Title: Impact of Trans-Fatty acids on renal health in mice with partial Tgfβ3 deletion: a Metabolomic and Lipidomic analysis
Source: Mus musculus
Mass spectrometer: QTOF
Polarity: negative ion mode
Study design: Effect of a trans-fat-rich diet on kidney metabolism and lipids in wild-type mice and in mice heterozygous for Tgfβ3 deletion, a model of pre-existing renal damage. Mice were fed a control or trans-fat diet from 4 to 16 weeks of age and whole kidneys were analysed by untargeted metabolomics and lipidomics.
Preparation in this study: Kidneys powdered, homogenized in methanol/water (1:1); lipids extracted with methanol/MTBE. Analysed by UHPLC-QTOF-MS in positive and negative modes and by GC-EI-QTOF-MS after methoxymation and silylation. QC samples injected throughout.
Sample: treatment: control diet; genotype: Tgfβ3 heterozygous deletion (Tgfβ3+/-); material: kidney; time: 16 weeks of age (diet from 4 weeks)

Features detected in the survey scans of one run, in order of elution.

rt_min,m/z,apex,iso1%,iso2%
0.63,666.005,1.1e3,-,-
0.63,371.006,1.1e3,-,-
0.63,456.006,1.1e3,-,-
0.63,292.996,1.0e3,-,-
0.65,520.910,2.4e3,-,-
0.65,226.966,2.3e3,-,-
0.65,294.955,1.5e3,-,-
0.65,260.917,1.4e3,-,-
0.65,186.933,1.1e3,-,-
0.67,145.099,3.4e3,-,-
0.67,131.083,3.4e3,-,-
0.70,154.012,3.1e3,-,-
0.70,341.110,2.3e3,-,-
0.70,394.054,2.2e3,-,-
0.70,243.958,2.2e3,-,-
0.70,369.099,1.6e3,-,-
0.70,217.119,9.6e2,-,-
0.72,115.004,3.6e3,-,-
0.72,252.992,3.5e3,-,-
0.72,430.046,3.4e3,-,-
0.72,204.004,3.3e3,-,-
0.72,361.046,3.3e3,-,-
0.72,327.030,3.0e3,-,-
0.72,71.014,2.8e3,-,-
0.72,79.958,2.7e3,-,-
0.72,95.014,2.7e3,-,-
0.72,281.036,2.6e3,-,-
0.72,379.087,2.5e3,-,-
0.72,283.084,2.2e3,-,-
0.72,369.924,2.2e3,-,-
0.72,126.905,2.2e3,-,-
0.72,190.945,2.1e3,-,-
0.72,140.035,2.0e3,-,-
0.72,98.008,1.9e3,-,-
0.72,393.944,1.7e3,-,-
0.72,96.922,1.7e3,-,-
0.72,73.030,1.7e3,-,-
0.72,120.013,1.6e3,-,-
0.72,237.940,1.5e3,-,-
0.72,129.020,1.5e3,-,-
0.72,300.039,1.4e3,-,-
0.72,141.982,1.4e3,-,-
0.72,254.983,1.2e3,-,-
0.72,177.041,1.1e3,-,-
0.72,153.029,1.1e3,-,-
0.72,413.967,1.1e3,-,-
0.73,485.087,3.7e3,-,-
0.73,108.902,3.6e3,-,-
0.73,288.976,3.5e3,-,-
0.73,85.030,3.3e3,-,-
0.73,418.028,3.0e3,-,-
0.73,94.981,2.9e3,-,-
0.73,336.061,2.9e3,-,-
0.73,523.042,2.5e3,-,-
0.73,409.061,2.2e3,-,-
0.73,110.899,2.2e3,-,-
0.73,103.004,2.2e3,-,-
0.73,487.027,1.8e3,-,-
0.73,462.058,1.7e3,-,-
0.73,411.107,1.6e3,-,-
0.73,529.103,1.3e3,-,-
0.73,500.017,1.2e3,-,-
0.73,545.073,1.2e3,-,-
0.73,377.019,1.0e3,-,-
0.75,436.008,3.3e3,-,-
0.75,146.082,3.3e3,-,-
0.75,294.039,2.7e3,-,-
0.75,544.081,2.6e3,-,-
0.75,661.282,2.1e3,-,-
0.75,560.151,2.0e3,-,-
0.75,277.074,1.7e3,-,-
0.75,439.069,1.6e3,-,-
0.75,455.043,1.6e3,-,-
0.75,185.994,1.5e3,-,-
0.75,506.126,1.5e3,-,-
0.75,324.094,1.4e3,-,-
0.75,166.019,9.7e2,-,-
0.77,347.993,3.2e3,-,-
0.77,181.838,2.9e3,-,-
0.77,242.982,2.8e3,-,-
0.77,403.150,2.4e3,-,-
0.77,146.983,2.3e3,-,-
0.77,317.901,2.0e3,-,-
0.77,385.138,1.9e3,-,-
0.77,677.254,1.7e3,-,-
0.77,588.217,1.7e3,-,-
0.77,524.178,1.6e3,-,-
0.77,471.152,1.5e3,-,-
0.77,639.300,1.5e3,-,-
0.77,332.995,1.4e3,-,-
0.77,281.924,1.3e3,-,-
0.77,144.067,1.3e3,-,-
0.77,335.071,1.2e3,-,-
0.78,288.877,3.5e3,-,-
0.78,200.864,3.4e3,-,-
0.78,170.870,3.2e3,-,-
0.78,244.084,2.9e3,-,-
0.78,168.872,2.9e3,-,-
0.78,345.864,2.8e3,-,-
0.78,217.885,2.7e3,-,-
0.78,376.066,2.5e3,-,-
0.78,617.175,2.4e3,-,-
0.78,397.904,2.4e3,-,-
0.78,347.861,2.3e3,-,-
0.78,142.876,2.2e3,-,-
0.78,243.900,2.2e3,-,-
0.78,156.893,2.2e3,-,-
0.78,549.176,2.1e3,-,-
0.78,189.870,2.1e3,-,-
0.78,183.879,2.1e3,-,-
0.78,344.112,2.0e3,-,-
0.78,572.245,1.8e3,-,-
0.78,399.902,1.8e3,-,-
0.78,239.018,1.7e3,-,-
0.78,151.896,1.6e3,-,-
0.78,282.931,1.5e3,-,-
0.78,236.021,1.5e3,-,-
0.78,150.906,1.4e3,-,-
0.78,481.048,1.3e3,-,-
0.78,497.024,1.3e3,-,-
0.78,158.889,1.3e3,-,-
0.78,570.172,1.2e3,-,-
0.78,147.030,1.2e3,-,-
0.78,594.148,1.2e3,-,-
0.78,389.133,1.1e3,-,-
0.78,193.858,1.1e3,-,-
0.78,172.867,9.9e2,-,-
0.78,145.863,9.5e2,-,-
0.78,634.118,9.0e2,-,-
0.80,148.909,3.7e3,-,-
0.80,269.958,3.6e3,-,-
0.80,367.926,3.4e3,-,-
0.80,291.903,3.2e3,-,-
0.80,182.059,3.0e3,-,-
0.80,172.098,2.9e3,-,-
0.80,157.846,2.5e3,-,-
0.80,362.936,2.4e3,-,-
0.80,166.865,2.3e3,-,-
0.80,426.935,2.3e3,-,-
0.80,159.843,2.2e3,-,-
0.80,217.931,1.9e3,-,-
0.80,125.097,1.8e3,-,-
0.80,361.930,1.7e3,-,-
0.80,202.860,1.7e3,-,-
0.80,198.887,1.6e3,-,-
0.80,346.970,1.4e3,-,-
0.80,93.910,1.4e3,-,-
0.80,511.967,1.3e3,-,-
0.80,133.905,1.2e3,-,-
0.80,283.937,1.1e3,-,-
0.80,297.039,1.1e3,-,-
0.80,120.898,1.1e3,-,-
0.80,107.907,1.0e3,-,-
0.82,180.917,3.1e3,-,-
0.82,118.900,2.1e3,-,-
0.82,171.103,2.0e3,-,-
0.82,201.113,1.9e3,-,-
0.82,228.987,1.7e3,-,-
0.82,105.019,1.6e3,-,-
0.82,1010.027,1.5e3,-,-
0.82,437.947,1.5e3,-,-
0.82,338.109,1.5e3,-,-
0.82,594.963,1.5e3,-,-
0.82,513.964,1.4e3,-,-
0.82,439.942,1.4e3,-,-
0.82,659.998,1.3e3,-,-
0.82,269.131,1.2e3,-,-
0.82,171.946,1.2e3,-,-
0.82,257.937,1.0e3,-,-
0.82,106.899,1.0e3,-,-
0.82,284.946,9.5e2,-,-
0.83,134.865,3.5e3,-,-
0.83,382.001,3.4e3,-,-
0.83,132.868,2.9e3,-,-
0.83,144.959,2.2e3,-,-
0.83,157.011,2.0e3,-,-
0.83,126.936,1.9e3,-,-
0.83,559.204,1.7e3,-,-
0.83,68.996,1.6e3,-,-
0.83,353.050,1.3e3,-,-
0.83,201.039,1.3e3,-,-
0.83,417.966,1.3e3,-,-
0.83,277.974,1.2e3,-,-
0.83,253.008,1.2e3,-,-
0.83,213.016,1.2e3,-,-
0.83,327.184,1.1e3,-,-
0.83,168.990,1.0e3,-,-
0.85,328.957,3.7e3,-,-
0.85,771.387,3.5e3,43,-
0.85,342.004,2.0e3,-,-
0.85,333.076,1.9e3,-,-
0.85,341.023,1.5e3,-,-
0.85,371.958,1.4e3,-,-
0.85,299.028,1.3e3,-,-
0.85,456.020,1.2e3,-,-
0.85,196.055,1.2e3,-,-
0.85,444.029,1.1e3,-,-
0.85,255.941,1.1e3,-,-
0.85,402.977,1.0e3,-,-
0.85,256.934,9.8e2,-,-
